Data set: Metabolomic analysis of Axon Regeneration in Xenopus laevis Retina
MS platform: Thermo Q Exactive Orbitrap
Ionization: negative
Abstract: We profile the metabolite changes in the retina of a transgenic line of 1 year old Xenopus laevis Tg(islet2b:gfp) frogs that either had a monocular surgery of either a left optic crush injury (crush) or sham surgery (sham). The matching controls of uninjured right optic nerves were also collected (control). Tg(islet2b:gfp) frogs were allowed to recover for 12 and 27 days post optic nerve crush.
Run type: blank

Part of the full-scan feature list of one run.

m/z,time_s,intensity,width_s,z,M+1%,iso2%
118.9296,176,7.5e3,31,-,-,-
154.9226,179,1.2e4,18,-,-,-
112.9865,181,2.4e4,32,-,-,-
247.8097,181,2.0e4,31,-,-,-
234.7613,181,1.9e4,26,-,-,-
179.8768,181,1.9e4,42,-,-,-
172.0769,181,1.7e4,31,-,-,-
172.0694,181,1.5e4,18,-,-,-
418.0810,181,1.5e4,33,-,-,-
159.8591,181,1.1e4,21,-,-,-
392.1922,181,9.6e3,37,-,-,-
194.0663,181,7.2e3,23,-,-,-
87.6920,184,1.5e4,13,-,-,-
109.0094,184,9.4e3,45,-,-,-
179.8790,187,3.5e4,62,-,-,-
185.8649,187,2.3e4,57,-,-,-
287.1514,187,2.1e4,41,-,-,-
90.5174,187,1.6e4,21,-,-,-
335.0514,187,1.6e4,31,-,-,-
146.8908,187,1.5e4,28,-,-,-
217.8651,187,1.4e4,36,-,-,-
368.0840,187,1.4e4,31,-,-,-
321.1027,187,1.4e4,23,-,-,-
164.8990,187,1.3e4,26,-,-,-
135.9118,187,1.3e4,13,-,-,-
187.0046,187,1.1e4,26,-,-,-
193.9261,187,8.5e3,23,-,-,-
152.9245,189,2.8e4,31,-,-,-
180.8129,189,2.2e4,23,-,-,-
222.8295,189,2.2e4,36,-,-,-
220.0998,189,1.7e4,18,-,-,-
87.6958,189,1.6e4,13,-,-,-
135.0288,189,1.5e4,31,-,-,-
110.9326,189,1.4e4,13,-,-,-
374.3277,189,1.1e4,18,-,-,-
180.9886,189,1.1e4,13,-,-,-
132.8640,192,2.9e4,28,-,-,-
109.0395,192,1.3e4,26,-,-,-
181.8770,192,1.0e4,15,-,-,-
172.0734,194,1.5e4,36,-,-,-
103.0388,194,1.4e4,28,-,-,-
138.9198,194,1.3e4,28,-,-,-
159.0065,194,1.1e4,47,-,-,-
295.8802,194,1.1e4,36,-,-,-
172.0745,197,2.9e4,28,-,-,-
157.0592,197,1.2e4,21,-,-,-
117.0195,197,1.1e4,21,-,-,-
91.0519,207,4.4e4,28,-,-,-
432.0963,207,3.3e4,54,-,-,-
220.0989,207,3.3e4,31,-,-,-
219.8549,207,2.6e4,13,-,-,-
156.8702,207,2.6e4,41,-,-,-
255.7702,207,2.4e4,44,-,-,-
209.0037,207,2.3e4,31,-,-,-
300.0965,210,3.5e4,46,-,-,-
314.1123,210,3.1e4,51,-,-,-
173.1075,210,2.5e4,54,-,-,-
172.0957,210,2.4e4,33,-,-,-
263.1150,210,2.1e4,36,-,-,-
249.0991,210,2.0e4,28,-,-,-
220.0972,210,1.9e4,13,-,-,-
287.0780,210,1.6e4,41,-,-,-
94.9705,210,1.4e4,20,-,-,-
164.0038,212,3.8e4,15,-,-,-
172.1481,212,3.0e4,26,-,-,-
107.0223,212,1.9e4,31,-,-,-
156.9956,215,3.7e4,69,-,-,-
172.1080,215,3.2e4,31,-,-,-
175.9678,215,3.1e4,67,-,-,-
262.9299,215,2.9e4,13,-,-,-
87.6914,215,2.8e4,28,-,-,-
90.5176,215,2.6e4,41,-,-,-
253.7724,215,2.6e4,38,-,-,-
241.7577,215,2.5e4,18,-,-,-
266.9890,215,2.5e4,44,-,-,-
130.9560,215,2.4e4,31,-,-,-
138.0045,215,2.3e4,44,-,-,-
317.9274,215,2.3e4,20,-,-,-
164.9005,215,2.2e4,13,-,-,-
277.1305,215,2.0e4,59,-,-,-
257.9189,215,1.7e4,39,-,-,-
209.0612,215,1.5e4,26,-,-,-
87.6936,217,2.5e4,36,-,-,-
158.9742,223,3.5e4,26,-,-,-
158.8745,223,2.8e4,28,-,-,-
173.8280,223,2.8e4,20,-,-,-
304.7785,223,2.4e4,38,-,-,-
233.0274,223,2.2e4,31,-,-,-
121.0032,223,1.8e4,49,-,-,-
156.8724,225,4.3e4,62,-,-,-
352.0726,225,3.5e4,67,-,-,-
189.0161,230,4.6e4,77,-,-,-
112.9863,230,4.0e4,23,-,-,-
284.0806,230,3.9e4,48,-,-,-
180.8127,230,3.8e4,20,-,-,-
386.0745,230,3.8e4,20,-,-,-
177.8646,230,3.6e4,20,-,-,-
222.0799,230,3.5e4,28,-,-,-
325.1841,233,4.2e4,36,-,-,-
265.1478,233,3.8e4,25,-,-,-
